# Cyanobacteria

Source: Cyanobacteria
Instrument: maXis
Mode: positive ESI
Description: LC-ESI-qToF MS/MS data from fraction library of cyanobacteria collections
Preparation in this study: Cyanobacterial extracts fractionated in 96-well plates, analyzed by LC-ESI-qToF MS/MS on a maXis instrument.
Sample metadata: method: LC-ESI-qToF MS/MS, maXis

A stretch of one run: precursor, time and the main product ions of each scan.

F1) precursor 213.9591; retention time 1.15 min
97.993:126 98.995:39 106.999:246 107.998:33 116.004:240 117.005:43 125.009:57 136.968:32 137.001:806 137.998:254 138.894:35 146.007:999 147.004:199 155.018:34 168.910:34 175.932:38 176.008:305 177.008:104

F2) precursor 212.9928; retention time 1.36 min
89.977:46 97.994:214 98.988:86 107.000:172 108.991:44 116.006:197 125.010:145 134.977:45 137.001:976 137.996:82 138.993:58 146.006:999 158.088:54 175.969:48 176.009:176 177.010:124 179.925:50 200.953:48

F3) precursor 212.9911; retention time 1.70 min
97.993:322 98.982:67 99.988:75 107.000:298 108.993:149 116.005:158 124.112:64 125.013:64 137.001:681 137.030:69 137.998:137 146.006:999 147.005:344 152.955:82 152.987:72 176.007:554 188.963:59 205.921:72

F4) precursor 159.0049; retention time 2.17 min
97.010:77 97.957:87 97.968:106 97.995:346 98.991:96 100.020:88 106.975:90 106.999:999 107.997:157 110.039:75 116.005:831 117.002:138 117.977:85 124.972:75 125.010:172 137.003:164 146.007:552 147.004:138

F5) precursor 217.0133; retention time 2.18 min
97.995:318 107.001:461 116.006:664 125.092:126 134.961:128 137.002:668 138.000:435 139.002:170 140.999:120 146.006:999 146.044:115 147.007:213 148.004:118 149.069:111 176.006:237 177.006:120 177.955:128 178.946:246

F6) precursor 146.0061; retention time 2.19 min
97.993:289 98.994:39 105.981:178 107.000:407 107.996:63 109.987:42 114.986:436 116.005:999 116.909:45 117.001:99 123.990:354 124.991:84 125.009:109 125.987:57 126.011:61 133.977:70 134.919:144 146.009:78

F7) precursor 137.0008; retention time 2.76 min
97.012:53 97.995:271 100.002:79 106.962:71 106.999:999 107.998:66 108.002:62 110.015:71 113.940:62 114.080:52 114.981:57 115.971:68 116.005:716 116.981:62 125.009:217 127.005:57 127.030:67 134.926:75

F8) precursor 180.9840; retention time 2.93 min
95.972:79 101.003:999 102.998:163 114.981:80 120.023:77 125.059:73 127.987:96 134.955:77 140.997:257 141.959:146 144.985:79 151.039:72 152.953:86 159.006:343 159.965:170 162.973:475 171.815:73 180.983:105

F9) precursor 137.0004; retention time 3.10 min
90.983:74 95.019:87 97.018:68 97.969:72 97.994:397 106.946:74 106.999:908 107.022:66 108.017:65 109.012:77 114.984:87 115.943:69 116.005:999 125.010:221 132.004:81 134.945:107 134.978:72 135.079:72

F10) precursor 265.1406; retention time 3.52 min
107.084:40 119.089:52 142.055:53 144.993:45 165.070:51 167.081:43 173.132:38 175.085:38 177.088:38 179.146:40 185.060:47 195.133:45 207.056:42 213.095:38 219.098:52 221.994:39 263.129:153 265.140:999

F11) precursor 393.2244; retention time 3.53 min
137.062:170 153.058:115 159.079:107 159.120:129 169.021:110 181.085:111 185.092:150 209.073:113 311.163:131 315.090:145 315.193:107 317.129:147 345.167:166 355.192:125 373.197:113 375.212:182 391.208:999 393.226:952

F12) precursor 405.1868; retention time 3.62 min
139.035:152 181.084:189 209.092:169 217.088:233 247.132:166 277.099:169 303.158:198 305.135:409 315.125:179 319.146:184 323.123:189 331.155:218 345.165:316 359.152:159 389.194:380 391.208:181 403.173:335 405.189:999

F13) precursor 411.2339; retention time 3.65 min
117.078:60 135.077:53 167.089:64 223.097:80 224.034:56 265.141:67 269.175:60 279.155:74 301.184:55 363.178:90 365.196:154 367.201:63 391.208:92 392.209:74 393.220:127 408.212:62 409.218:719 411.237:999

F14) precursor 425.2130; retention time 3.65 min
146.035:55 181.081:74 188.018:60 191.082:59 223.130:94 237.072:122 263.123:79 267.113:59 277.107:57 279.119:85 306.140:78 335.146:62 337.132:124 345.174:75 377.155:70 379.178:200 423.194:143 425.213:999

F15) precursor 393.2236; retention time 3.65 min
123.044:76 143.081:91 147.078:85 173.095:76 209.117:104 215.107:90 237.106:93 247.136:85 264.121:75 311.182:80 331.179:74 343.690:79 345.167:242 347.181:114 357.199:92 373.206:75 391.211:639 393.226:999

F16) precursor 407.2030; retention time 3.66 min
109.033:102 117.069:103 207.099:111 209.110:122 219.098:163 249.144:96 261.107:109 273.110:150 276.139:103 305.136:129 311.175:103 345.177:131 363.181:104 373.168:142 387.221:99 391.211:113 405.191:476 407.205:999

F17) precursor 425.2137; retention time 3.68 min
147.083:106 149.101:74 161.064:69 165.085:81 193.085:102 215.101:66 223.127:96 225.073:67 227.026:72 247.129:99 249.113:79 265.137:66 276.132:110 305.133:251 379.175:180 389.191:126 423.201:165 425.212:999

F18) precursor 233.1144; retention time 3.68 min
93.073:80 103.055:111 119.084:176 139.110:111 146.102:80 147.124:95 151.003:78 159.112:120 163.067:80 164.077:78 165.021:77 177.089:113 191.105:80 191.148:81 195.069:89 197.126:109 231.134:186 233.113:999

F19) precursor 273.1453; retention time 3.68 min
99.004:71 123.117:114 127.030:115 167.107:72 169.021:74 174.013:77 179.122:78 182.108:72 188.070:87 211.107:81 225.106:71 231.026:71 233.109:74 254.265:82 265.254:77 271.149:91 271.189:999 273.146:847

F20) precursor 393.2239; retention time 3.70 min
117.073:36 145.106:45 203.101:36 205.081:58 208.100:36 245.109:65 249.112:38 253.114:43 319.186:37 333.203:42 345.166:179 346.168:54 347.184:142 349.197:36 373.200:45 375.210:47 391.208:408 393.225:999

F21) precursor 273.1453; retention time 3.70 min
97.065:77 129.048:87 129.070:69 133.104:68 136.118:69 139.113:73 143.083:64 179.108:64 188.021:77 203.106:88 207.102:112 210.996:73 217.176:78 221.103:66 230.065:95 271.142:108 271.188:999 273.145:676

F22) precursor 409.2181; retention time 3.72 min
121.078:83 138.072:92 163.114:112 165.094:87 186.936:87 189.091:114 205.128:89 211.129:86 223.126:93 254.065:89 333.171:110 363.177:155 371.222:85 375.221:89 390.189:90 393.224:176 407.203:673 409.218:999

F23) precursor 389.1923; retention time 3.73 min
161.094:120 187.045:138 205.084:103 209.113:139 233.110:148 245.070:94 245.116:149 249.159:114 304.165:92 305.131:149 331.154:125 345.164:158 346.167:104 347.180:179 373.191:148 387.177:319 387.211:253 389.193:999

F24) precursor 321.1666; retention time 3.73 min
157.001:45 161.094:52 162.971:121 180.988:40 199.144:41 201.075:39 209.150:56 229.118:39 237.067:71 245.077:72 257.121:39 259.129:61 273.183:64 275.200:52 277.225:40 319.152:91 319.186:124 321.167:999

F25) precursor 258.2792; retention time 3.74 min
108.083:69 113.062:78 133.087:71 136.994:69 146.094:77 146.121:77 155.085:78 159.051:80 178.946:137 180.037:80 181.120:118 188.149:75 219.100:135 223.135:74 240.098:89 245.086:77 256.272:123 258.279:999

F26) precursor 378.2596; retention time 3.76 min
111.056:38 119.085:55 145.067:45 167.070:67 207.117:41 209.115:41 234.183:125 249.109:39 291.122:54 333.169:45 333.204:51 358.208:43 359.181:58 361.235:42 375.215:55 376.216:170 376.244:174 378.262:999

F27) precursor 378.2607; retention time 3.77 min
119.095:17 140.001:20 145.099:19 149.059:29 159.080:25 163.112:22 167.069:29 169.099:19 199.146:17 209.124:17 234.184:69 279.163:24 299.132:17 305.133:17 331.204:17 360.263:17 376.242:79 378.261:999

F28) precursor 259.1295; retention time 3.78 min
131.081:74 134.104:87 144.002:71 145.098:68 148.084:68 157.101:102 167.094:72 177.127:71 178.992:69 180.984:68 197.062:69 199.090:83 201.127:115 222.128:87 243.142:68 257.118:81 257.187:103 259.130:999

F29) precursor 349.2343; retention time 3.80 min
45.068:18 177.126:19 177.859:21 178.090:26 217.119:19 230.121:19 245.159:23 264.159:19 274.052:19 287.163:65 288.165:26 315.194:22 333.162:22 333.207:35 334.208:24 347.180:150 347.213:49 349.234:999

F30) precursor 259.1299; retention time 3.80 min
103.049:73 112.054:83 121.102:73 131.083:72 132.079:71 152.065:79 159.117:71 161.087:76 163.117:69 180.064:89 201.131:76 203.080:76 208.261:72 213.998:82 215.144:71 257.140:72 257.188:148 259.129:999

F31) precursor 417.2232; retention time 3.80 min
119.085:443 135.078:217 176.143:251 177.147:119 178.095:146 193.086:112 203.143:94 220.100:129 286.180:107 332.157:162 349.234:382 350.240:174 371.184:99 399.219:232 401.227:150 415.208:538 415.277:149 417.226:999

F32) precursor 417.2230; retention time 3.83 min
119.084:128 123.085:87 133.063:155 153.056:84 176.139:100 177.145:103 189.028:91 253.106:87 291.121:103 317.172:106 331.151:82 349.234:999 350.237:375 351.238:97 356.200:106 401.235:147 415.208:440 417.221:759

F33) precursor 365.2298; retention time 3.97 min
177.087:13 179.105:83 192.112:119 193.120:11 209.115:11 221.116:16 224.101:18 247.130:62 277.141:532 278.144:65 286.311:14 330.215:30 331.224:16 347.220:26 348.224:17 363.211:55 363.249:38 365.231:999

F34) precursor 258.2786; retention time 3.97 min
127.144:18 134.957:15 135.952:15 144.093:16 154.077:14 157.041:17 157.107:17 167.035:32 180.943:14 201.018:15 207.174:16 211.004:17 227.112:18 240.266:24 243.171:15 256.255:16 256.300:137 258.279:999

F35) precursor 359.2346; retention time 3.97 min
107.084:40 119.086:54 131.084:47 145.060:40 151.075:46 188.094:37 215.143:37 225.131:36 232.140:49 235.094:38 261.147:36 289.133:36 289.198:39 301.149:54 314.190:37 343.213:36 357.205:86 359.236:999

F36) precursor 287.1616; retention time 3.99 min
105.069:14 133.120:15 137.057:14 142.018:14 146.098:14 147.078:14 147.116:19 169.097:25 177.128:16 202.177:20 203.101:14 217.087:16 240.120:21 248.114:14 254.046:14 271.223:15 285.145:38 287.162:999

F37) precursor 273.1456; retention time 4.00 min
111.079:95 119.091:114 145.105:196 149.101:125 155.087:97 158.965:112 164.052:141 168.063:120 192.954:97 199.135:101 203.112:108 213.130:99 214.110:101 221.127:110 255.174:95 259.135:95 260.087:116 273.147:999

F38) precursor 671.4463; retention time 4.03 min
135.081:14 247.175:10 261.118:11 319.194:14 319.221:16 331.190:13 335.166:16 343.188:13 345.204:52 346.208:19 347.219:999 348.222:220 349.235:594 350.237:97 351.239:18 352.322:13 361.243:22 613.293:11

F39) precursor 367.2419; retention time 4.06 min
174.105:93 175.030:128 192.109:114 193.114:91 221.116:643 222.121:184 247.131:999 248.134:178 265.142:154 277.141:226 279.157:101 287.312:107 289.153:331 321.240:118 348.217:142 364.220:221 365.225:503 367.242:211

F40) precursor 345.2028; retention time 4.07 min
95.044:48 101.060:51 155.041:48 166.071:54 171.118:50 179.109:56 180.113:75 181.112:49 183.116:49 191.103:76 191.140:53 209.126:49 261.143:52 275.156:103 299.128:49 326.339:51 343.186:97 345.201:999

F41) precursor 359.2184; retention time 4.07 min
91.058:56 125.061:49 147.080:51 153.132:49 155.086:66 172.083:71 177.087:114 179.104:109 220.121:50 248.098:58 255.198:51 261.175:51 275.124:115 289.177:76 297.184:50 315.168:63 357.201:999 359.217:661

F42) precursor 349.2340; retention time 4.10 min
120.085:27 125.092:28 151.041:30 169.114:29 175.077:31 191.144:30 193.117:30 193.947:27 195.119:29 207.148:34 219.141:29 255.093:27 286.228:33 315.146:31 328.200:28 344.829:29 347.217:999 349.233:901

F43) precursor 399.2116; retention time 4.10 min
124.081:91 131.083:108 143.081:84 147.114:91 157.095:103 162.974:98 195.074:96 225.151:92 229.117:89 274.177:91 277.177:124 281.191:87 331.186:127 333.204:141 353.166:209 396.243:92 397.237:91 399.212:999

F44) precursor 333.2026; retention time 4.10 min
119.084:97 131.082:83 136.993:97 137.154:88 154.891:104 159.115:83 165.126:87 174.081:111 227.142:182 232.139:153 244.132:83 256.296:134 257.141:92 258.273:85 285.146:165 331.144:92 331.186:581 333.203:999

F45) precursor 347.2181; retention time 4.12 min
93.069:43 110.955:39 121.065:38 147.120:82 163.143:38 172.122:36 189.160:62 208.121:46 247.126:35 259.166:36 270.323:38 274.161:43 289.176:37 299.202:60 309.187:35 315.161:37 345.203:999 347.219:970

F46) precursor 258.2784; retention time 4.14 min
123.121:45 130.026:45 133.103:67 134.960:47 141.072:52 142.946:53 145.062:45 148.120:42 152.119:42 167.107:55 178.072:51 179.957:56 204.997:50 211.152:45 215.139:79 236.114:60 256.298:999 258.279:859

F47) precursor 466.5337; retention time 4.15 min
161.042:120 175.998:118 214.255:98 235.130:109 261.118:126 353.155:96 361.148:98 390.234:115 399.218:100 401.223:107 404.216:100 411.209:96 417.218:135 423.226:100 463.271:155 463.775:353 464.287:100 466.533:999

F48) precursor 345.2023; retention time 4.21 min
131.085:45 133.058:38 163.071:47 172.086:37 173.056:39 175.109:42 192.120:43 227.145:44 228.166:69 263.192:58 274.168:50 279.230:44 283.201:41 289.235:38 299.157:47 304.161:52 329.248:51 345.204:999

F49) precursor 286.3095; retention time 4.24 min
87.886:17 91.055:17 117.091:15 119.089:26 125.135:15 134.984:15 141.049:19 142.077:15 153.091:16 175.068:15 182.161:15 199.115:17 230.107:17 251.142:16 268.299:46 284.297:22 284.333:75 286.311:999

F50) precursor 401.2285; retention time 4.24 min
66.963:89 117.071:74 119.085:76 132.091:72 135.042:67 163.079:83 244.114:73 247.091:105 261.128:66 277.178:113 289.185:69 313.138:113 315.162:73 329.168:64 357.199:72 386.238:96 399.213:210 401.231:999

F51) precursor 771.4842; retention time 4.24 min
165.129:44 233.121:41 276.165:40 284.171:42 345.123:45 345.204:42 377.203:70 388.254:51 391.246:72 401.225:90 404.265:40 407.211:49 410.278:42 430.249:43 451.189:41 523.319:40 684.844:44 771.486:999

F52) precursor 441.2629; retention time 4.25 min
172.029:106 192.938:101 209.087:106 213.132:103 215.180:116 244.886:103 249.024:99 253.163:97 287.131:108 290.150:108 301.083:103 331.222:244 341.170:176 345.203:103 357.201:97 360.230:114 395.185:186 441.262:999

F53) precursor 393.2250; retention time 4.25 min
91.047:101 137.059:150 147.117:121 172.993:107 175.104:140 183.098:115 223.130:121 248.149:109 293.165:103 305.171:152 317.208:136 330.213:99 331.226:178 333.209:261 373.234:204 375.227:103 391.245:999 393.222:208

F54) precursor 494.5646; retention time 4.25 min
107.010:65 152.078:85 161.136:70 187.113:69 198.077:65 222.903:69 226.950:81 230.107:66 230.246:65 243.294:69 251.120:69 263.197:65 270.326:66 291.117:65 301.069:66 392.195:73 471.766:114 494.565:999

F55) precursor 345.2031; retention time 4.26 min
135.085:10 145.061:6 163.073:9 165.128:7 180.858:6 208.955:5 218.124:10 219.095:8 247.129:5 258.162:9 259.133:19 287.163:7 299.161:28 300.162:12 301.223:5 327.196:7 343.192:12 345.205:999

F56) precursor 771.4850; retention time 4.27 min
153.091:24 155.010:20 215.060:21 217.100:24 261.151:23 274.112:26 307.081:21 347.218:30 379.246:23 392.257:20 401.228:27 447.187:20 459.275:24 478.800:23 498.900:26 714.078:21 767.470:29 771.488:999

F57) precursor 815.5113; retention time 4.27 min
232.092:27 235.146:29 249.213:27 256.298:30 328.209:28 347.245:27 349.195:33 357.207:30 391.245:32 463.152:29 463.293:37 468.879:34 479.249:48 494.563:99 501.239:30 668.397:27 680.902:32 815.514:999

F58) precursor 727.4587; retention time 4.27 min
121.105:18 237.018:18 345.205:27 346.212:19 347.219:54 348.216:23 359.218:27 361.242:22 363.246:42 371.154:19 377.213:19 402.238:34 403.182:19 419.185:34 420.181:18 435.229:23 641.370:18 727.461:999

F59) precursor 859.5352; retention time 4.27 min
211.037:90 221.124:114 226.949:74 260.136:72 276.136:83 339.152:91 401.242:85 447.065:100 447.178:81 467.247:90 481.238:85 499.297:74 500.801:91 532.130:88 543.178:90 659.167:72 855.491:76 859.539:999

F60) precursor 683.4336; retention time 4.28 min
287.137:20 331.238:29 335.119:23 339.191:25 345.203:91 346.211:26 347.217:109 348.226:47 359.220:50 360.227:21 361.236:41 363.216:39 363.251:34 364.258:20 365.151:24 420.178:22 681.420:21 683.434:999

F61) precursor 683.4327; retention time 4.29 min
155.074:10 331.171:19 345.203:39 346.210:20 347.218:100 348.222:24 357.202:19 359.219:67 360.227:34 361.198:26 361.235:27 362.241:14 363.210:20 363.242:17 373.213:15 597.321:16 681.371:12 683.434:999

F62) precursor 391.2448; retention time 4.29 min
105.071:93 221.112:124 223.128:219 239.124:118 259.126:87 275.158:111 289.183:106 290.180:111 303.149:114 313.175:120 315.158:85 316.032:87 331.223:276 332.229:103 388.249:106 389.227:311 389.270:232 391.245:999

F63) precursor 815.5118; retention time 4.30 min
181.083:65 237.076:64 265.167:78 296.059:64 307.220:69 345.212:62 347.212:69 347.245:75 377.155:65 403.165:64 405.082:64 423.272:77 461.188:71 489.182:81 508.581:62 617.322:64 735.980:74 815.511:999

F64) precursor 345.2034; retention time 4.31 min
149.127:5 219.170:7 270.314:33 279.231:8 301.139:9 302.142:11 329.210:5 343.190:12 343.224:27 345.204:999

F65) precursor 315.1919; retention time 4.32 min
100.072:70 120.018:75 121.102:91 149.019:146 157.118:95 177.133:75 185.133:99 191.051:100 197.123:78 201.165:86 214.048:89 247.130:84 271.160:75 272.151:76 296.209:95 300.161:80 313.175:291 315.192:999

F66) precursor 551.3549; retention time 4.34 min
127.034:9 156.076:14 183.097:10 185.079:9 188.060:8 199.096:14 215.084:15 243.118:9 270.314:112 271.317:35 272.335:8 287.148:10 301.138:13 303.139:11 425.218:8 465.245:38 487.663:7 551.355:999

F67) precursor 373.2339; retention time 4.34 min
97.973:28 105.070:27 167.102:32 233.078:33 251.129:27 274.085:30 283.161:27 287.148:28 297.177:35 325.176:30 329.144:30 331.233:38 345.165:27 352.131:27 371.165:66 371.225:109 371.268:35 373.236:999

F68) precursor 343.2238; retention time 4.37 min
134.102:27 145.091:26 169.102:30 177.165:27 196.981:28 206.957:26 213.150:35 232.171:27 261.186:30 279.230:66 280.235:29 301.142:65 303.240:28 333.203:34 341.176:34 341.207:234 341.263:40 343.224:999

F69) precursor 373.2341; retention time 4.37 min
123.121:69 163.003:62 163.112:53 185.107:58 241.117:61 248.202:56 249.178:53 254.078:57 269.136:53 295.167:60 318.694:69 324.200:62 334.216:51 345.200:88 357.203:59 371.159:89 371.217:219 373.236:999

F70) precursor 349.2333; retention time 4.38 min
149.103:63 160.977:82 213.016:63 221.116:77 233.790:76 243.170:62 259.131:314 261.145:105 270.315:354 271.318:109 273.148:91 285.218:68 301.175:162 305.200:75 306.063:63 333.245:93 347.220:999 349.234:604

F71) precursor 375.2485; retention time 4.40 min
109.102:50 119.089:41 133.101:46 159.083:40 184.095:39 185.042:39 188.149:43 189.085:40 207.071:37 242.141:46 249.125:43 277.146:44 277.212:39 281.069:42 297.176:48 314.209:36 373.234:149 375.251:999

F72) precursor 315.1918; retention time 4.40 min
91.066:72 123.119:75 131.087:83 145.067:77 145.108:87 165.068:75 193.115:77 221.138:81 235.036:84 235.127:78 237.082:84 242.144:75 243.210:78 249.235:83 255.187:80 297.163:75 313.179:198 315.193:999

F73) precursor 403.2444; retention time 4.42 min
148.115:38 191.112:31 201.049:32 247.132:51 273.183:31 298.836:44 309.169:38 313.168:44 317.668:47 327.191:51 333.199:36 341.207:32 343.221:50 357.198:56 359.226:42 388.255:39 401.238:44 403.247:999

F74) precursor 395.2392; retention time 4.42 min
134.072:76 149.135:68 191.106:76 192.118:95 221.114:223 236.987:73 247.129:314 271.151:87 275.135:68 292.283:69 293.137:999 294.141:182 326.706:68 347.219:273 363.213:84 376.220:73 393.191:108 395.242:92
